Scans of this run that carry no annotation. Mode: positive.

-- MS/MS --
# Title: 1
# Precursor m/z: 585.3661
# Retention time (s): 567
211.086:7 302.186:15 311.219:20
312.159:13 330.171:11 376.259:46
395.233:92 395.734:100 396.236:35
397.229:7 404.238:39 404.740:48
405.240:17 414.208:10 555.367:20
556.372:7 583.361:32 583.862:23

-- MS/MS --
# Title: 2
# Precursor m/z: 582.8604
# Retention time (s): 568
311.220:4 376.260:4 395.233:100
395.734:51 396.235:14 396.738:3
397.230:3 404.238:47 404.740:24
405.241:6 582.858:51

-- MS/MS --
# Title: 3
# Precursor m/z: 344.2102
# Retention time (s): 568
86.096:4 208.107:22 209.100:5
212.200:6 217.114:49 226.119:9
313.203:100 313.705:43 314.207:9
322.210:5 322.711:4 330.148:13

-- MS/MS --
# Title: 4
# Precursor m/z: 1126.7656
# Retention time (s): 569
376.259:100 377.262:22 378.265:3
394.270:2 751.510:22 752.514:10
753.516:2

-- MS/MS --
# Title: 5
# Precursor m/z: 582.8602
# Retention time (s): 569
376.259:3 395.233:100 395.734:48
396.235:12 396.737:3 397.230:2
404.238:45 404.740:21 405.240:7
582.859:41

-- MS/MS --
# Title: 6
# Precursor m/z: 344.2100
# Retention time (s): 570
208.108:13 209.099:6 212.199:8
217.113:45 313.203:100 313.705:35
314.207:9 322.210:7 330.148:9

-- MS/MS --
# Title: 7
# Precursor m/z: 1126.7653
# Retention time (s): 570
376.259:100 377.262:22 378.265:2
394.270:2 751.510:21 752.513:10
753.516:2

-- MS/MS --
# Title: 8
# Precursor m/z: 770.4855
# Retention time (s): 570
376.259:40 377.263:11 393.286:22
394.288:7 395.232:46 395.734:22
396.236:6 398.241:100 399.245:18
404.238:22 404.739:12 405.241:3
582.858:29 583.359:22 583.860:9
584.363:3

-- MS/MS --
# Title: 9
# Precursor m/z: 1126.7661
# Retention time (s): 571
376.259:100 377.262:21 378.265:2
394.270:2 751.509:20 752.512:9

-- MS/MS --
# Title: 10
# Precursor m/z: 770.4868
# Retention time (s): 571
376.259:40 377.262:11 393.285:23
394.287:8 395.232:37 395.734:19
396.235:5 398.241:100 399.244:17
404.238:19 404.740:9 405.241:2
582.857:26 583.359:18 583.860:9

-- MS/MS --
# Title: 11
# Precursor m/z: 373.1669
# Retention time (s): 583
91.055:6 119.049:100 120.053:6
208.145:6 209.129:11 237.112:9
292.201:15 302.186:12 317.114:5

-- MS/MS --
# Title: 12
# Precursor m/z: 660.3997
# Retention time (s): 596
83.049:6 157.145:4 175.016:25
231.080:7 244.214:13 275.068:11
331.130:100 332.134:15 387.193:95
388.196:23 389.198:4

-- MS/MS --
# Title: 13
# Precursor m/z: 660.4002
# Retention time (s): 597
83.049:4 157.146:5 175.016:22
231.078:9 244.215:14 275.067:9
331.131:96 332.134:16 333.136:4
387.193:100 388.197:20

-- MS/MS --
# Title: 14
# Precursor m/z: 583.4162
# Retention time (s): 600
95.034:22 108.042:16 110.057:5
122.058:13 123.064:4 150.090:6
179.128:44 180.133:6 194.115:5
211.118:29 223.142:69 224.146:7
266.197:8 280.212:9 296.194:89
297.198:18 310.210:100 311.212:17

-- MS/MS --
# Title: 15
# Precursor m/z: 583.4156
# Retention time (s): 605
95.034:28 108.042:23 122.058:16
150.088:12 179.128:55 180.130:7
211.118:38 223.142:95 224.146:11
258.230:8 266.197:12 268.213:8
280.213:11 296.194:98 297.197:17
309.203:7 310.210:100 311.214:17

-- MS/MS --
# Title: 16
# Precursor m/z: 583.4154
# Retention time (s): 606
95.034:23 108.042:17 122.057:8
157.146:5 179.128:46 180.131:5
211.117:25 223.142:68 224.146:7
258.230:8 266.197:8 280.213:7
294.203:5 296.194:91 297.197:16
309.204:7 310.210:100 311.214:16

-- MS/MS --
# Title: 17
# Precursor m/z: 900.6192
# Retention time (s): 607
325.169:12 326.175:43 327.179:6
343.179:12 344.186:31 362.197:12
398.220:6 411.229:11 427.258:6
525.321:7 526.327:35 527.330:11
583.398:18 584.401:6 612.389:34
613.395:100 614.399:33 615.401:6

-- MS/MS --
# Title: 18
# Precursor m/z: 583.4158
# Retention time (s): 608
95.034:27 108.042:13 122.057:16
150.088:9 179.128:49 180.130:8
194.114:8 211.118:31 223.142:72
224.144:11 266.195:12 280.210:8
294.204:11 296.194:100 297.197:19
309.203:13 310.210:100 311.213:16

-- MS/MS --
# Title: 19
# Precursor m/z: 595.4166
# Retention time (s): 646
95.034:19 106.026:78 108.042:16
110.057:13 134.057:28 179.128:48
205.144:40 211.118:25 223.142:64
237.134:31 249.158:100 250.161:14
266.197:20 270.231:15 292.213:21
296.195:71 322.211:75 323.214:13

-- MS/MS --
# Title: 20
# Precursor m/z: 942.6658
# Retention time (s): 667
300.111:8 311.200:4 340.190:46
341.194:8 358.201:25 359.204:4
376.212:4 412.236:10 425.243:9
427.258:6 524.360:4 568.374:35
569.377:10 611.428:22 612.432:7
641.426:100 642.429:33 643.431:6

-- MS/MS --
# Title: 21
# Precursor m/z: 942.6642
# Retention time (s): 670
300.110:8 311.200:4 340.191:46
341.194:7 358.202:24 359.204:3
376.211:4 412.235:8 425.243:9
427.258:4 524.362:5 568.374:38
569.378:10 611.430:23 612.433:6
641.427:100 642.430:33 643.432:6

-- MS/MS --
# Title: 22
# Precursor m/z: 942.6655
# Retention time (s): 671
300.111:8 311.202:4 340.191:46
341.194:7 358.202:26 359.206:4
376.211:5 412.236:10 425.243:10
427.259:5 524.360:5 568.375:39
569.377:11 611.429:22 612.433:8
641.426:100 642.429:33 643.430:6

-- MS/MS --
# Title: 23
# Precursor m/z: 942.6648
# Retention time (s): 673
300.110:7 311.200:4 340.190:40
341.194:6 358.201:25 376.211:5
412.235:7 425.244:8 427.259:4
439.259:4 524.360:4 568.374:33
569.378:9 611.429:20 612.433:6
641.427:100 642.430:33 643.432:6

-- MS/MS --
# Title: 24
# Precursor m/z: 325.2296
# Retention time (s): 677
95.034:35 108.042:24 110.058:9
122.058:21 136.074:5 150.089:9
164.105:10 178.120:11 207.160:99
208.163:16 239.149:67 240.153:12
251.173:100 252.177:14 262.215:8
294.228:35 295.231:6 325.229:12

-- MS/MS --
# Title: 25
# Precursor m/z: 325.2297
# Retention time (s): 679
95.034:34 108.042:26 110.057:7
122.058:22 136.074:7 150.089:9
164.105:8 178.120:12 207.159:100
208.164:16 239.149:66 240.152:11
251.173:99 252.176:14 262.214:9
294.228:38 295.231:8 325.231:12

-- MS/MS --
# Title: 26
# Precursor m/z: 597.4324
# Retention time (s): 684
95.034:25 108.042:16 110.058:6
122.058:10 164.104:7 178.121:9
179.128:20 207.159:25 211.117:14
223.142:23 239.149:16 251.173:37
266.197:12 294.228:8 296.194:86
297.198:15 324.225:100 325.229:21

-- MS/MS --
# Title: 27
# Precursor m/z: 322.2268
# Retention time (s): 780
86.096:7 95.034:8 95.086:13
112.028:23 112.991:15 131.002:56
149.012:12 207.158:21 217.127:35
223.049:8 239.149:17 251.173:20
267.162:31 285.173:26 285.243:6
294.228:12 303.185:22 322.226:100

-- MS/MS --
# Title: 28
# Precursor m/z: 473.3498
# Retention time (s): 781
85.101:4 95.086:4 112.028:25
121.033:4 131.001:19 149.012:4
217.127:20 223.049:19 267.162:16
285.174:12 285.242:5 303.186:8
322.226:100 322.727:35 323.229:9
359.210:17 377.222:4 473.348:16

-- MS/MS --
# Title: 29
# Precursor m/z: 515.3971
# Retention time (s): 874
85.101:5 95.086:5 109.102:4
112.028:25 131.001:15 223.049:20
231.143:39 240.149:5 295.195:21
313.205:11 313.273:4 331.216:7
350.258:100 350.760:41 351.260:11
387.242:17 388.245:4 515.396:33

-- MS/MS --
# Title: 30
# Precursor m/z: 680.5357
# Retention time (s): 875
231.143:15 350.258:100 350.760:42
351.261:11 351.762:2 352.256:2
353.266:95 354.270:16 359.264:2
387.242:4 515.396:44 515.898:27
516.399:10 516.900:3

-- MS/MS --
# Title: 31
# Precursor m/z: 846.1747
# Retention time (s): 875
350.258:100 350.760:43 351.261:11
352.255:3 359.263:2 515.396:35
515.897:22 516.399:8 516.899:2
680.534:3

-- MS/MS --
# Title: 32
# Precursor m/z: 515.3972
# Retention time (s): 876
85.101:5 95.085:4 112.028:27
131.001:10 223.049:21 231.143:34
240.148:5 295.194:16 296.198:3
313.205:13 313.274:4 331.215:6
350.257:100 350.759:41 351.261:12
387.242:15 405.255:3 515.396:33

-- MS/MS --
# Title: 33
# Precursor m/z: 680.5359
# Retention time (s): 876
231.143:16 350.258:99 350.760:42
351.261:11 351.761:2 352.255:2
353.266:100 354.270:17 359.263:2
387.242:3 515.396:43 515.897:28
516.399:10 516.900:3

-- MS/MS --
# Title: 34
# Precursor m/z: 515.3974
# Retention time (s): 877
85.101:5 95.086:4 112.028:26
131.001:11 223.049:16 231.143:34
240.148:4 295.194:18 313.204:11
313.275:3 331.216:6 350.257:100
350.759:38 351.261:9 387.241:16
388.245:3 405.253:4 515.395:32

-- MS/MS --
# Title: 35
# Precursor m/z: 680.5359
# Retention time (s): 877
231.143:15 350.257:96 350.759:41
351.261:10 351.761:2 353.266:100
354.270:16 387.241:3 515.396:41
515.898:27 516.399:10 516.900:2

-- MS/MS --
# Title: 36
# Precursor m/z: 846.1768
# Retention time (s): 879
350.258:100 350.759:42 351.261:10
351.762:2 352.255:2 359.262:2
515.396:36 515.898:23 516.400:9
516.901:2 680.535:2

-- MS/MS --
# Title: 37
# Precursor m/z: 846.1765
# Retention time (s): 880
350.258:100 350.760:41 351.261:10
352.255:2 359.263:2 515.396:34
515.898:21 516.400:7 680.536:2

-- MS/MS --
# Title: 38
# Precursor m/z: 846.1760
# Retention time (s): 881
350.258:100 350.760:43 351.261:10
359.263:3 515.397:34 515.898:24
516.399:8 516.900:2 680.534:2

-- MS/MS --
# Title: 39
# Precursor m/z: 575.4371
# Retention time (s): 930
157.145:3 244.215:5 272.247:9
307.195:100 308.198:15 325.206:79
326.209:10 343.215:26 344.220:4
575.433:19

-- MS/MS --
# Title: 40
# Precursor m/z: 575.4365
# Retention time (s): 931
157.149:3 244.216:5 272.247:6
307.195:100 308.198:18 325.206:93
326.210:10 343.217:25 344.219:6
575.434:23

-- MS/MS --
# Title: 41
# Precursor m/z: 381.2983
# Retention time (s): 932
116.106:5 381.298:100

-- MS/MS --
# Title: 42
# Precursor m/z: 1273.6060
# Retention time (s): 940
525.180:2 581.242:40 582.246:13
583.249:2 637.305:100 638.309:33
639.312:7 1273.604:41

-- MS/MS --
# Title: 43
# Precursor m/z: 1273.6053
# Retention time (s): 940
581.243:14 582.246:4 637.305:100
638.308:35 639.311:7 1273.603:32

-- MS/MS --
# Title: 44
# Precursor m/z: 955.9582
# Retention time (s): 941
525.179:3 581.242:33 582.247:10
637.305:100 638.309:37 639.311:8

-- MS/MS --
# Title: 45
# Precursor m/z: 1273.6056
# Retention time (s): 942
581.243:14 582.246:4 637.306:100
638.309:36 639.312:7 1273.605:30

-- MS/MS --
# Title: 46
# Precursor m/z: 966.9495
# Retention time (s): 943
213.208:5 300.277:15 301.282:4
581.243:31 582.248:11 637.305:100
638.308:41 639.314:6 654.332:5
659.287:75 660.290:25 661.290:5
966.947:71

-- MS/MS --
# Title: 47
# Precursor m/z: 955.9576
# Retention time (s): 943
525.181:3 581.243:34 582.247:11
583.250:2 637.306:100 638.309:36
639.312:8

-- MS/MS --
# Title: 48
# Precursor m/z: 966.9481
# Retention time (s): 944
213.209:5 300.277:15 525.181:4
581.244:33 582.248:11 637.306:100
638.310:39 639.314:9 654.330:4
655.335:4 659.288:81 660.293:26
661.294:7 966.949:78

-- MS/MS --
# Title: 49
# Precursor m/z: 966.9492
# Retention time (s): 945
213.209:7 298.262:3 300.279:26
301.281:4 330.275:4 581.243:32
582.247:10 637.305:100 638.308:35
639.312:7 654.333:6 659.287:70
660.291:25 661.293:6 966.947:72

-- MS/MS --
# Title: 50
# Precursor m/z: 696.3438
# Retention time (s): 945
147.116:11 239.046:4 337.023:21
393.086:35 469.119:5 525.182:29
526.185:9 581.243:60 582.248:17
637.305:100 638.308:42 639.311:6
656.275:7 656.782:5 659.287:45
665.281:8

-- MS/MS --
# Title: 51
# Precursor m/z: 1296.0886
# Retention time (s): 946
637.305:9 638.309:4 659.287:100
659.790:3 660.291:36 661.294:7
974.939:4 975.456:4 975.957:2
977.437:17 977.937:19 978.440:12
978.941:4 1292.576:7 1293.083:12
1293.583:16 1294.089:10 1296.088:38

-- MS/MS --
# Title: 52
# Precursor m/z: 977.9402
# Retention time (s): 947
637.305:10 638.309:4 654.334:3
659.287:100 660.291:34 661.293:8
974.426:5 974.932:10 975.435:8
975.943:5 977.937:76

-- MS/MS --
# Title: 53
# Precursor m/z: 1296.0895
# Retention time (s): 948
637.307:8 638.309:4 659.287:100
659.789:3 660.291:33 661.294:7
974.953:3 975.460:3 975.952:2
977.435:19 977.939:20 978.440:12
978.941:5 1292.580:6 1293.081:10
1293.588:14 1294.095:10 1296.087:36

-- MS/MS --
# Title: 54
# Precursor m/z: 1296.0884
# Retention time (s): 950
637.305:7 638.307:3 659.287:100
659.788:4 660.291:35 661.292:7
974.948:3 975.457:3 975.958:2
977.434:18 977.937:20 978.440:13
978.941:5 1292.578:5 1293.087:8
1293.587:10 1294.086:7 1296.087:39

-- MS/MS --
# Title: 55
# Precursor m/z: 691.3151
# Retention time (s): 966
128.071:5 146.081:6 691.312:100

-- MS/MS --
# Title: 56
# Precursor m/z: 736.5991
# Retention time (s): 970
245.159:6 378.289:50 378.791:27
379.293:7 381.297:100 382.301:19
557.443:28 557.944:20 558.446:8
558.947:2

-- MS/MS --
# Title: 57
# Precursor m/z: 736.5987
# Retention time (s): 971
245.159:7 378.289:54 378.791:27
379.292:8 381.298:100 382.301:18
557.443:26 557.945:19 558.447:7

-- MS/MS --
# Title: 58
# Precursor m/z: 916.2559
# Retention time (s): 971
378.289:100 378.791:49 379.292:12
379.792:3 380.288:2 557.443:43
557.944:32 558.447:11 558.947:4
736.597:4 737.098:4 737.599:2

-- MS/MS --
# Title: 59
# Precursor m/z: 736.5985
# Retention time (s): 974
245.158:6 378.289:56 378.791:25
379.292:6 381.297:100 382.301:18
557.443:29 557.945:20 558.446:8

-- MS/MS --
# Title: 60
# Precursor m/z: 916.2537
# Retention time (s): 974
378.289:100 378.791:47 379.292:12
379.793:2 557.443:44 557.945:29
558.446:11 558.947:3 736.596:3
737.098:4

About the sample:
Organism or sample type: Burkholderia
MS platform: impact
Preparation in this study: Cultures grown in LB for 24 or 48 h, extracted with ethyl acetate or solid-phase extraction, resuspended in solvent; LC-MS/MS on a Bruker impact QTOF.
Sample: strain: Burkholderia cenocepacia K56-2; genotype: wild type; medium: LB; extract: ethyl acetate
Data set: Burkholderia trimethoprim LB
Tags: Burkholderia, Trimethoprim
